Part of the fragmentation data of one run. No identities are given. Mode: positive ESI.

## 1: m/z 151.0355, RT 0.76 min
| m/z | Relative |
| :--- | :--- |
| 106.004 | 4 |
| 107.960 | 2 |
| 110.009 | 3 |
| 111.009 | 9 |
| 128.020 | 17 |
| 129.021 | 100 |
| 129.089 | 2 |
| 146.030 | 5 |
| 147.032 | 22 |

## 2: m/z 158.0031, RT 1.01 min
| m/z | Relative |
| :--- | :--- |
| 65.976 | 2 |
| 85.895 | 2 |
| 102.092 | 5 |
| 106.992 | 35 |
| 125.003 | 100 |
| 130.850 | 2 |
| 134.970 | 2 |
| 134.987 | 2 |
| 152.999 | 4 |
| 158.004 | 4 |

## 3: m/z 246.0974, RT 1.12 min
| m/z | Relative |
| :--- | :--- |
| 79.020 | 5 |
| 82.000 | 6 |
| 134.023 | 6 |
| 138.825 | 6 |
| 153.968 | 6 |
| 200.091 | 14 |
| 209.802 | 6 |
| 210.079 | 12 |
| 246.097 | 100 |

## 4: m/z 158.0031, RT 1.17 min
| m/z | Relative |
| :--- | :--- |
| 55.942 | 2 |
| 58.959 | 2 |
| 82.020 | 3 |
| 92.979 | 2 |
| 94.892 | 3 |
| 94.906 | 2 |
| 104.127 | 3 |
| 106.992 | 39 |
| 113.934 | 2 |
| 122.029 | 2 |
| 125.003 | 100 |
| 125.954 | 2 |
| 141.167 | 2 |
| 150.829 | 2 |
| 152.997 | 5 |

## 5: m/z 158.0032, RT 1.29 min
| m/z | Relative |
| :--- | :--- |
| 82.907 | 2 |
| 106.992 | 37 |
| 122.831 | 2 |
| 125.003 | 100 |
| 152.998 | 7 |
| 158.003 | 5 |

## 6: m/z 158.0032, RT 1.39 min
| m/z | Relative |
| :--- | :--- |
| 74.905 | 2 |
| 97.007 | 4 |
| 102.091 | 6 |
| 106.992 | 33 |
| 125.003 | 100 |
| 127.151 | 2 |
| 134.987 | 2 |
| 152.998 | 6 |
| 158.003 | 4 |

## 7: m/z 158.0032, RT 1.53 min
| m/z | Relative |
| :--- | :--- |
| 62.040 | 2 |
| 83.060 | 2 |
| 94.999 | 2 |
| 102.092 | 2 |
| 106.992 | 34 |
| 125.003 | 100 |
| 134.987 | 4 |
| 152.998 | 7 |
| 158.004 | 5 |

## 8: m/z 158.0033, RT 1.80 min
| m/z | Relative |
| :--- | :--- |
| 53.018 | 3 |
| 54.044 | 3 |
| 97.008 | 5 |
| 98.124 | 3 |
| 102.091 | 5 |
| 106.992 | 30 |
| 118.996 | 2 |
| 125.003 | 100 |
| 130.042 | 3 |
| 150.843 | 3 |
| 152.997 | 8 |

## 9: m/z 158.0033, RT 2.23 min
| m/z | Relative |
| :--- | :--- |
| 83.903 | 3 |
| 97.873 | 3 |
| 102.091 | 6 |
| 104.108 | 3 |
| 106.992 | 32 |
| 125.003 | 100 |
| 134.987 | 3 |
| 136.085 | 5 |
| 141.079 | 3 |
| 144.000 | 3 |
| 152.998 | 7 |
| 158.003 | 4 |

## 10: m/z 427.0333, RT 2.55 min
| m/z | Relative |
| :--- | :--- |
| 84.101 | 3 |
| 127.864 | 3 |
| 149.156 | 5 |
| 191.936 | 3 |
| 199.096 | 3 |
| 213.086 | 8 |
| 239.103 | 5 |
| 241.119 | 5 |
| 244.080 | 4 |
| 269.114 | 87 |
| 271.130 | 37 |
| 282.983 | 3 |
| 283.132 | 6 |
| 285.107 | 8 |
| 299.125 | 15 |
| 300.132 | 7 |
| 317.189 | 4 |
| 427.037 | 100 |

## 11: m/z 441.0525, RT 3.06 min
| m/z | Relative |
| :--- | :--- |
| 180.991 | 3 |
| 217.094 | 4 |
| 223.109 | 4 |
| 226.071 | 5 |
| 241.120 | 4 |
| 253.119 | 5 |
| 258.098 | 6 |
| 271.093 | 6 |
| 281.751 | 3 |
| 283.130 | 85 |
| 285.146 | 41 |
| 297.147 | 6 |
| 299.124 | 7 |
| 299.847 | 3 |
| 313.140 | 15 |
| 314.149 | 5 |
| 406.165 | 3 |
| 441.053 | 100 |

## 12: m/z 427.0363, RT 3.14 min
| m/z | Relative |
| :--- | :--- |
| 69.930 | 7 |
| 76.095 | 7 |
| 90.992 | 7 |
| 93.112 | 7 |
| 95.863 | 7 |
| 112.029 | 7 |
| 125.967 | 7 |
| 186.056 | 7 |
| 219.078 | 8 |
| 231.065 | 6 |
| 239.105 | 8 |
| 249.978 | 7 |
| 269.115 | 84 |
| 271.130 | 43 |
| 299.126 | 19 |
| 354.356 | 8 |
| 398.460 | 7 |
| 427.038 | 100 |

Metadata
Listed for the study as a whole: Synechococcus, environmental samples
Mass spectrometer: LTQ Orbitrap Elite
Preparation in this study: Solid-phase extraction (PPL) of dissolved organic matter; LC-MS/MS on LTQ Orbitrap Elite in positive mode.
Study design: Interlaboratory comparison of LC-MS analysis of marine dissolved organic matter and algal extracts. Samples include algal extract (A) at several dilutions or spikes, a marine sample (M), a blank and a pooled QC.
Method: LTQ Orbitrap Elite, positive mode, MS2
Dataset: DOM Interlab-LC-MS 2021 Lab 04
